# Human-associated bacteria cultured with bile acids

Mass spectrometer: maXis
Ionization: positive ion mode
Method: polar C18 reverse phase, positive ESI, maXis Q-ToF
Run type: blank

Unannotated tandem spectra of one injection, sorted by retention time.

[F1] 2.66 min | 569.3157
**major (10-100%)** 569.3166 / 162.9228 / 463.9321 / 110.0682 / 306.8827 / 442.8162 / 455.1595 / 427.1736 / 320.9193 / 259.8904

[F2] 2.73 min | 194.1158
**major (10-100%)** 135.0446 / 107.0491 / 84.9614 / 136.0471
**minor (0-10%)** 113.9395 / 103.9579 / 115.9795 / 118.9443 / 147.9521 / 149.0984

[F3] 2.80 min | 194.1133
**major (10-100%)** 135.0437 / 107.0486 / 100.9477 / 137.0607
**minor (0-10%)** 98.0624 / 84.9606 / 170.9142 / 182.0156 / 186.9365 / 151.9338

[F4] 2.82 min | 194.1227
**major (10-100%)** 135.0442 / 107.0502 / 105.0690
**minor (0-10%)** 160.9220 / 123.0932 / 151.1052 / 149.0455 / 97.9925 / 76.9291 / 108.9593

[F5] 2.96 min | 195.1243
**major (10-100%)** 135.0440 / 107.0501 / 109.1000 / 173.0429 / 113.0685 / 134.0144 / 134.9863 / 92.8996 / 98.9850 / 132.9641

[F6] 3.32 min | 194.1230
**major (10-100%)** 135.0438 / 107.0492 / 136.0478
**minor (0-10%)** 186.9917 / 77.0407 / 105.0312 / 121.0866 / 105.0692 / 122.0850 / 114.9163

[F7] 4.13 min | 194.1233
**major (10-100%)** 135.0445 / 107.0481 / 136.0490
**minor (0-10%)** 170.9572 / 179.0377 / 133.0645 / 116.9309 / 109.0752 / 111.1107 / 137.0481

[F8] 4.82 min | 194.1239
**major (10-100%)** 107.0488 / 135.0443 / 136.0465 / 105.0673 / 108.0549 / 124.0661 / 133.0687
**minor (0-10%)** 122.0596 / 84.9595 / 124.0885

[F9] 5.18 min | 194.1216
**major (10-100%)** 135.0446 / 107.0498 / 108.0512
**minor (0-10%)** 105.0724 / 151.0955 / 151.0594 / 110.9730 / 194.1224 / 131.9698 / 176.1096

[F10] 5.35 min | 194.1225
**major (10-100%)** 135.0442 / 107.0490 / 136.0490
**minor (0-10%)** 85.9473 / 140.9128 / 133.9606 / 80.0596 / 149.0952 / 123.0937

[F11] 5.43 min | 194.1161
**major (10-100%)** 135.0443 / 107.0491 / 194.1152
**minor (0-10%)** 136.0476 / 122.0789 / 154.9435 / 139.0429 / 149.0614 / 121.0260 / 149.0505

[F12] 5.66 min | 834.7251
**major (10-100%)** 184.0727 / 288.9230 / 120.9863
**minor (0-10%)** 521.2239 / 91.9810 / 671.8647 / 186.0712 / 522.8499 / 298.8920 / 200.9589

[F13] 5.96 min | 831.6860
**major (10-100%)** 184.0735 / 226.9534 / 288.9247 / 158.9637 / 200.9538 / 750.5870 / 125.0067 / 436.8810 / 408.1343 / 831.6972

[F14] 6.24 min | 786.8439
**major (10-100%)** 184.0728 / 200.9497 / 226.9500 / 310.9185 / 242.9384 / 378.9146 / 158.9631 / 185.0772 / 605.5436 / 336.9296

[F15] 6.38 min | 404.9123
**major (10-100%)** 200.9473 / 215.1085 / 264.2668 / 339.1837 / 210.1862 / 266.1723 / 167.0600 / 293.1292 / 187.1486 / 283.2646

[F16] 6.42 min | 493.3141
**major (10-100%)** 493.3132
**minor (0-10%)** 240.9193 / 106.9638 / 318.7943 / 319.1489 / 475.1013 / 461.2616 / 174.9509 / 201.9530 / 231.1330

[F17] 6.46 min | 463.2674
**major (10-100%)** 463.2655 / 460.3694 / 119.0847 / 128.9503 / 185.1146 / 280.8357
**minor (0-10%)** 185.8827 / 393.3418 / 249.1281 / 124.0469

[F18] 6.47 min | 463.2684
**major (10-100%)** 463.2629 / 359.2228 / 194.9477 / 164.9674 / 195.0915
**minor (0-10%)** 82.9438 / 158.9646 / 301.1135 / 121.9882 / 460.4491

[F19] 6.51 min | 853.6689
**major (10-100%)** 794.6025 / 853.6766 / 670.6113 / 795.6147 / 671.6296 / 796.6048 / 184.0692 / 146.9804 / 388.8586 / 310.9217

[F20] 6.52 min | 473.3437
**major (10-100%)** 473.3465 / 200.9530
**minor (0-10%)** 405.1925 / 471.3324 / 344.8648 / 432.2765 / 226.9430 / 331.1439 / 256.1236 / 348.2789

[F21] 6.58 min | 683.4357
**major (10-100%)** 683.4334 / 263.1996 / 295.2216 / 181.0805 / 216.9407 / 475.1933 / 278.9297 / 231.0345
**minor (0-10%)** 158.9599 / 389.8059

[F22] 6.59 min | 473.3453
**major (10-100%)** 473.3417 / 200.9495
**minor (0-10%)** 132.9110 / 283.2616 / 340.3504 / 287.0410 / 219.1384 / 109.0648 / 90.9790 / 97.1015

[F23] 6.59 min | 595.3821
**major (10-100%)** 595.3787 / 320.8617 / 158.9632 / 252.8785 / 184.8825 / 592.4157 / 388.8535 / 409.1118 / 128.9506 / 456.2311

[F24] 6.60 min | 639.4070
**major (10-100%)** 639.4033 / 200.9545 / 90.9769 / 226.9538 / 437.1951 / 464.7532 / 174.9612 / 294.8639 / 636.6028 / 216.9191

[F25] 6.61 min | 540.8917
**major (10-100%)** 200.9501 / 284.2892 / 128.9540 / 311.2841 / 313.3207 / 90.9764 / 167.0326 / 158.9619 / 363.2459 / 274.2771

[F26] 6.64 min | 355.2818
**major (10-100%)** 355.2777 / 119.0522 / 101.0388 / 78.9867
**minor (0-10%)** 130.1561 / 96.0149 / 169.1024 / 311.2236 / 90.9757 / 175.0392

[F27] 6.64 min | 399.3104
**major (10-100%)** 399.3112
**minor (0-10%)** 184.8890 / 219.0015 / 128.9453 / 283.2705 / 86.0977 / 299.1090 / 184.0703

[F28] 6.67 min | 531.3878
**major (10-100%)** 531.3875
**minor (0-10%)** 226.9511 / 283.2625 / 190.9277 / 529.3641 / 529.3980 / 90.9772 / 128.9539 / 240.8815 / 317.2046

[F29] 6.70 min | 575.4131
**major (10-100%)** 575.4141
**minor (0-10%)** 200.9516 / 301.3071 / 191.0696 / 289.9145 / 343.7762 / 435.2830 / 437.2031 / 264.2677 / 307.1177

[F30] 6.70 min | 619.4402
**major (10-100%)** 619.4390 / 540.0105 / 558.0126 / 477.9805 / 457.9900 / 455.9832 / 291.9389 / 331.9566 / 393.9682 / 415.9723

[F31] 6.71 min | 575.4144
**major (10-100%)** 575.4157 / 200.9470
**minor (0-10%)** 343.2280 / 270.2830 / 230.1598 / 201.9555 / 437.1873 / 176.9592 / 272.2663 / 105.0690

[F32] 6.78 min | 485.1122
**major (10-100%)** 485.1144 / 283.2639
**minor (0-10%)** 123.1170 / 147.0027 / 401.1760 / 227.2083 / 180.1751 / 483.3285 / 255.2376 / 193.0854

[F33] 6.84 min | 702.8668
**major (10-100%)** 226.9514 / 184.0757 / 158.9657
**minor (0-10%)** 90.9774 / 362.9266 / 498.8216 / 294.9368 / 252.8757 / 165.1664 / 345.0883

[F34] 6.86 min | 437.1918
**major (10-100%)** 437.1952 / 184.8880 / 252.8684 / 237.1080 / 435.2607
**minor (0-10%)** 121.0970 / 151.1094 / 244.1555 / 207.0789 / 333.2322

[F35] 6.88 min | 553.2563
**major (10-100%)** 553.2547 / 551.6334 / 550.6268
**minor (0-10%)** 158.9691 / 419.1854 / 309.2653 / 486.1192 / 200.9536 / 217.0828 / 405.1557

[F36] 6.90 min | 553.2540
**major (10-100%)** 553.2552 / 550.6335 / 419.1818 / 158.9613
**minor (0-10%)** 285.8078 / 551.6353 / 255.0458 / 239.1293 / 435.3042 / 551.3979

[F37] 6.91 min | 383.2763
**major (10-100%)** 383.2751 / 169.0884
**minor (0-10%)** 127.0902 / 171.0602 / 124.9980 / 316.1861 / 180.0937 / 264.0983 / 283.0720 / 325.0836

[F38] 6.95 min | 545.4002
**major (10-100%)** 545.4021 / 312.2948 / 256.2609 / 542.5371 / 184.8883 / 252.8714 / 313.3044
**minor (0-10%)** 200.9499 / 250.8873 / 314.3174

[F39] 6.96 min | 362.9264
**major (10-100%)** 90.9765 / 158.9632 / 361.1677
**minor (0-10%)** 361.2673 / 226.9480 / 136.0205 / 361.2045 / 305.1900 / 172.1154 / 153.0444

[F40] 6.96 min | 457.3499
**major (10-100%)** 457.3492 / 184.8898 / 80.9472 / 175.1194 / 321.1581 / 455.2715 / 283.2631 / 256.2612
**minor (0-10%)** 392.1075 / 254.9681

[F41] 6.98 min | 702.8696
**major (10-100%)** 226.9515 / 184.0733 / 158.9664 / 362.9277
**minor (0-10%)** 90.9756 / 362.8541 / 294.9440 / 488.9136 / 411.1280 / 279.1587

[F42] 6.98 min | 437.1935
**major (10-100%)** 437.1921 / 184.8859 / 357.1562 / 232.0982 / 351.1794 / 303.1155
**minor (0-10%)** 185.8892 / 97.1067 / 128.9507 / 206.1566

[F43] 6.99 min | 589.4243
**major (10-100%)** 589.4285 / 184.8888 / 252.8750 / 320.8572 / 587.4622
**minor (0-10%)** 448.9798 / 251.0891 / 158.9661 / 548.1113 / 253.8761

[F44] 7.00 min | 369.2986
**major (10-100%)** 369.2948 / 184.8895
**minor (0-10%)** 242.9971 / 147.0410 / 162.0205 / 299.0592 / 214.2180 / 264.1576 / 311.1330 / 102.0896

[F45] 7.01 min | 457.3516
**major (10-100%)** 457.3484 / 184.8867 / 362.2403
**minor (0-10%)** 119.0852 / 214.1620 / 293.3241 / 263.9203 / 123.0452 / 357.1602 / 228.2318

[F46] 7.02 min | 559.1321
**major (10-100%)** 559.1323 / 311.2957 / 283.2630 / 226.9507 / 312.2936 / 357.1466
**minor (0-10%)** 556.5246 / 216.9257 / 358.1519 / 185.8894
